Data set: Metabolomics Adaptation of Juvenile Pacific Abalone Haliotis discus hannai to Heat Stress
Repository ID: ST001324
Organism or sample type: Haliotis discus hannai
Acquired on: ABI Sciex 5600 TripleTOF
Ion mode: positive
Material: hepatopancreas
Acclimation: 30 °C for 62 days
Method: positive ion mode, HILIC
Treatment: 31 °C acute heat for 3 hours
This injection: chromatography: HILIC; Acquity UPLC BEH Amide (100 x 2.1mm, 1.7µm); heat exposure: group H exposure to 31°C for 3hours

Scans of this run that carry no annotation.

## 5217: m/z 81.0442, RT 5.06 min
1) pico m/z 40.021, int. 100.0
2) pico m/z 54.037, int. 10.4
3) pico m/z 40.967, int. 4.2
4) pico m/z 77.043, int. 4.2
5) pico m/z 81.048, int. 4.2
6) pico m/z 53.043, int. 2.1
7) pico m/z 79.056, int. 2.1

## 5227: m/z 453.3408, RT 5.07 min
1) pico m/z 453.341, int. 100.0
2) pico m/z 435.329, int. 48.9
3) pico m/z 336.222, int. 10.2
4) pico m/z 210.149, int. 9.8
5) pico m/z 209.167, int. 8.0
6) pico m/z 226.196, int. 5.4
7) pico m/z 326.274, int. 3.2
8) pico m/z 308.192, int. 2.7
9) pico m/z 137.111, int. 2.2
10) pico m/z 84.085, int. 1.8
11) pico m/z 100.116, int. 1.8
12) pico m/z 417.318, int. 1.3

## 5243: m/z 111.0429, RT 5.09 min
1) pico m/z 55.060, int. 100.0
2) pico m/z 65.047, int. 100.0
3) pico m/z 82.057, int. 100.0
4) pico m/z 41.044, int. 33.3
5) pico m/z 43.023, int. 33.3
6) pico m/z 53.047, int. 33.3
7) pico m/z 54.036, int. 33.3
8) pico m/z 70.045, int. 33.3
9) pico m/z 77.045, int. 33.3
10) pico m/z 81.050, int. 33.3
11) pico m/z 83.053, int. 33.3
12) pico m/z 84.042, int. 33.3
13) pico m/z 96.076, int. 33.3
14) pico m/z 40.026, int. 28.6
15) pico m/z 42.037, int. 28.6
16) pico m/z 44.004, int. 28.6
17) pico m/z 55.997, int. 28.6
18) pico m/z 57.061, int. 28.6
19) pico m/z 67.022, int. 28.6
20) pico m/z 67.963, int. 28.6
21) pico m/z 69.003, int. 28.6
22) pico m/z 91.056, int. 28.6
23) pico m/z 93.041, int. 28.6
24) pico m/z 94.075, int. 28.6

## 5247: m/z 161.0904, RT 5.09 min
1) pico m/z 44.053, int. 100.0

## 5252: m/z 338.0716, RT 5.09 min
1) pico m/z 156.059, int. 100.0
2) pico m/z 127.034, int. 47.9
3) pico m/z 139.033, int. 40.5
4) pico m/z 134.074, int. 32.5
5) pico m/z 123.082, int. 23.7
6) pico m/z 203.052, int. 23.2
7) pico m/z 180.077, int. 19.3
8) pico m/z 236.035, int. 16.6
9) pico m/z 141.050, int. 16.5
10) pico m/z 98.008, int. 13.7
11) pico m/z 115.036, int. 12.9
12) pico m/z 168.065, int. 8.6
13) pico m/z 82.054, int. 8.6
14) pico m/z 76.026, int. 7.7
15) pico m/z 59.064, int. 7.6
16) pico m/z 128.045, int. 6.3
17) pico m/z 228.119, int. 5.6
18) pico m/z 113.016, int. 5.5
19) pico m/z 219.065, int. 5.4
20) pico m/z 202.046, int. 4.4
21) pico m/z 229.132, int. 4.4
22) pico m/z 260.097, int. 4.4
23) pico m/z 95.062, int. 3.5
24) pico m/z 96.069, int. 3.5
25) pico m/z 147.078, int. 3.5
26) pico m/z 154.045, int. 3.5
27) pico m/z 155.052, int. 3.5
28) pico m/z 294.083, int. 3.5
29) pico m/z 110.013, int. 2.7
30) pico m/z 124.089, int. 2.7
31) pico m/z 140.041, int. 2.7
32) pico m/z 161.020, int. 2.7
33) pico m/z 187.097, int. 2.7
34) pico m/z 195.005, int. 2.7
35) pico m/z 227.120, int. 2.7
36) pico m/z 253.061, int. 2.7

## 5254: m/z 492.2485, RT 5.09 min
1) pico m/z 492.251, int. 100.0
2) pico m/z 490.229, int. 14.4
3) pico m/z 448.259, int. 4.1
4) pico m/z 202.068, int. 1.7
5) pico m/z 418.219, int. 1.7
6) pico m/z 128.037, int. 1.1
7) pico m/z 289.130, int. 1.1
8) pico m/z 291.194, int. 1.1
9) pico m/z 359.213, int. 1.1
10) pico m/z 135.081, int. 0.6
11) pico m/z 141.053, int. 0.6
12) pico m/z 156.044, int. 0.6
13) pico m/z 157.042, int. 0.6
14) pico m/z 158.078, int. 0.6
15) pico m/z 163.105, int. 0.6
16) pico m/z 181.087, int. 0.6
17) pico m/z 182.085, int. 0.6
18) pico m/z 191.102, int. 0.6
19) pico m/z 195.088, int. 0.6
20) pico m/z 196.112, int. 0.6
21) pico m/z 201.130, int. 0.6
22) pico m/z 233.118, int. 0.6
23) pico m/z 272.120, int. 0.6
24) pico m/z 275.123, int. 0.6
25) pico m/z 312.090, int. 0.6
26) pico m/z 332.173, int. 0.6
27) pico m/z 343.194, int. 0.6
28) pico m/z 375.172, int. 0.6
29) pico m/z 385.239, int. 0.6
30) pico m/z 417.191, int. 0.6
31) pico m/z 431.216, int. 0.6
32) pico m/z 431.742, int. 0.6
33) pico m/z 446.262, int. 0.6
34) pico m/z 447.222, int. 0.6
35) pico m/z 454.278, int. 0.6
36) pico m/z 457.203, int. 0.6

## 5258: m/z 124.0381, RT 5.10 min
1) pico m/z 42.036, int. 100.0
2) pico m/z 78.036, int. 5.7

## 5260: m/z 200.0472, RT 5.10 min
1) pico m/z 127.036, int. 100.0
2) pico m/z 98.977, int. 9.6
3) pico m/z 56.051, int. 9.2
4) pico m/z 100.024, int. 3.3
5) pico m/z 114.057, int. 2.7
6) pico m/z 70.068, int. 2.5

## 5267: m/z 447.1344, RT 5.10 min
1) pico m/z 447.136, int. 100.0
2) pico m/z 149.022, int. 50.6
3) pico m/z 196.137, int. 50.6
4) pico m/z 57.072, int. 33.7
5) pico m/z 168.134, int. 33.7
6) pico m/z 210.164, int. 33.7
7) pico m/z 71.094, int. 16.9
8) pico m/z 72.085, int. 16.9
9) pico m/z 84.080, int. 16.9
10) pico m/z 101.063, int. 16.9
11) pico m/z 112.055, int. 16.9
12) pico m/z 129.103, int. 16.9
13) pico m/z 144.102, int. 16.9
14) pico m/z 163.053, int. 16.9
15) pico m/z 192.972, int. 16.9
16) pico m/z 198.152, int. 16.9
17) pico m/z 202.074, int. 16.9
18) pico m/z 226.141, int. 16.9
19) pico m/z 228.161, int. 16.9
20) pico m/z 231.164, int. 16.9
21) pico m/z 253.161, int. 16.9
22) pico m/z 292.127, int. 16.9
23) pico m/z 323.149, int. 16.9
24) pico m/z 327.134, int. 16.9
25) pico m/z 355.224, int. 16.9
26) pico m/z 358.265, int. 16.9
27) pico m/z 384.186, int. 16.9
28) pico m/z 385.247, int. 16.9
29) pico m/z 429.188, int. 16.9
30) pico m/z 254.117, int. 14.5
31) pico m/z 255.171, int. 14.5
32) pico m/z 256.171, int. 14.5
33) pico m/z 257.157, int. 14.5
34) pico m/z 261.186, int. 14.5
35) pico m/z 278.145, int. 14.5
36) pico m/z 283.022, int. 14.5

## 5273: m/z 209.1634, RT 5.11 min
1) pico m/z 60.085, int. 100.0
2) pico m/z 130.053, int. 100.0
3) pico m/z 59.052, int. 66.7
4) pico m/z 84.048, int. 66.7
5) pico m/z 85.034, int. 66.7
6) pico m/z 102.057, int. 66.7
7) pico m/z 121.031, int. 66.7
8) pico m/z 55.059, int. 33.3
9) pico m/z 67.057, int. 33.3
10) pico m/z 70.064, int. 33.3
11) pico m/z 80.052, int. 33.3
12) pico m/z 86.063, int. 33.3
13) pico m/z 100.121, int. 33.3
14) pico m/z 109.102, int. 33.3
15) pico m/z 110.057, int. 33.3
16) pico m/z 137.044, int. 33.3
17) pico m/z 148.993, int. 33.3
18) pico m/z 150.094, int. 33.3
19) pico m/z 163.002, int. 33.3
20) pico m/z 165.072, int. 33.3
21) pico m/z 172.107, int. 33.3
22) pico m/z 44.018, int. 28.6
23) pico m/z 46.039, int. 28.6
24) pico m/z 56.052, int. 28.6
25) pico m/z 75.050, int. 28.6
26) pico m/z 77.038, int. 28.6
27) pico m/z 78.038, int. 28.6
28) pico m/z 81.044, int. 28.6
29) pico m/z 82.069, int. 28.6
30) pico m/z 83.090, int. 28.6
31) pico m/z 88.052, int. 28.6
32) pico m/z 89.043, int. 28.6
33) pico m/z 95.065, int. 28.6
34) pico m/z 98.100, int. 28.6
35) pico m/z 103.055, int. 28.6
36) pico m/z 103.998, int. 28.6

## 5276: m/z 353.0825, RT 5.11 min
1) pico m/z 127.034, int. 100.0
2) pico m/z 202.066, int. 97.7
3) pico m/z 100.114, int. 64.0
4) pico m/z 168.083, int. 17.7
5) pico m/z 209.167, int. 13.3
6) pico m/z 128.037, int. 8.9
7) pico m/z 141.048, int. 8.9
8) pico m/z 154.042, int. 8.9
9) pico m/z 185.038, int. 8.9
10) pico m/z 227.173, int. 8.9
11) pico m/z 236.149, int. 8.9
12) pico m/z 55.055, int. 4.4
13) pico m/z 81.054, int. 4.4
14) pico m/z 83.088, int. 4.4
15) pico m/z 85.074, int. 4.4
16) pico m/z 88.025, int. 4.4
17) pico m/z 96.085, int. 4.4
18) pico m/z 114.028, int. 4.4
19) pico m/z 116.059, int. 4.4
20) pico m/z 118.089, int. 4.4
21) pico m/z 139.035, int. 4.4
22) pico m/z 156.061, int. 4.4
23) pico m/z 200.051, int. 4.4
24) pico m/z 201.050, int. 4.4
25) pico m/z 223.118, int. 4.4
26) pico m/z 255.164, int. 4.4
27) pico m/z 279.130, int. 4.4
28) pico m/z 292.137, int. 4.4
29) pico m/z 321.076, int. 4.4
30) pico m/z 335.154, int. 4.4
31) pico m/z 56.050, int. 3.8
32) pico m/z 58.066, int. 3.8
33) pico m/z 194.163, int. 3.8
34) pico m/z 195.070, int. 3.8
35) pico m/z 196.102, int. 3.8
36) pico m/z 203.036, int. 3.8

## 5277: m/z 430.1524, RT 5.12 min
1) pico m/z 136.063, int. 100.0
2) pico m/z 268.106, int. 68.6
3) pico m/z 327.091, int. 32.3
4) pico m/z 386.160, int. 27.1
5) pico m/z 254.068, int. 18.6
6) pico m/z 59.063, int. 11.2
7) pico m/z 85.027, int. 11.2
8) pico m/z 186.104, int. 11.2
9) pico m/z 298.105, int. 11.2
10) pico m/z 367.234, int. 11.2
11) pico m/z 73.033, int. 7.4
12) pico m/z 127.039, int. 7.4
13) pico m/z 157.081, int. 7.4
14) pico m/z 202.062, int. 7.4
15) pico m/z 241.157, int. 7.4
16) pico m/z 332.204, int. 7.4
17) pico m/z 350.199, int. 7.4
18) pico m/z 430.152, int. 7.4
19) pico m/z 70.069, int. 3.7
20) pico m/z 75.026, int. 3.7
21) pico m/z 97.031, int. 3.7
22) pico m/z 99.046, int. 3.7
23) pico m/z 112.091, int. 3.7
24) pico m/z 114.092, int. 3.7
25) pico m/z 118.085, int. 3.7
26) pico m/z 128.042, int. 3.7
27) pico m/z 139.079, int. 3.7
28) pico m/z 148.054, int. 3.7
29) pico m/z 154.052, int. 3.7
30) pico m/z 156.066, int. 3.7
31) pico m/z 168.081, int. 3.7
32) pico m/z 172.089, int. 3.7
33) pico m/z 175.079, int. 3.7
34) pico m/z 184.080, int. 3.7
35) pico m/z 185.101, int. 3.7
36) pico m/z 197.040, int. 3.7
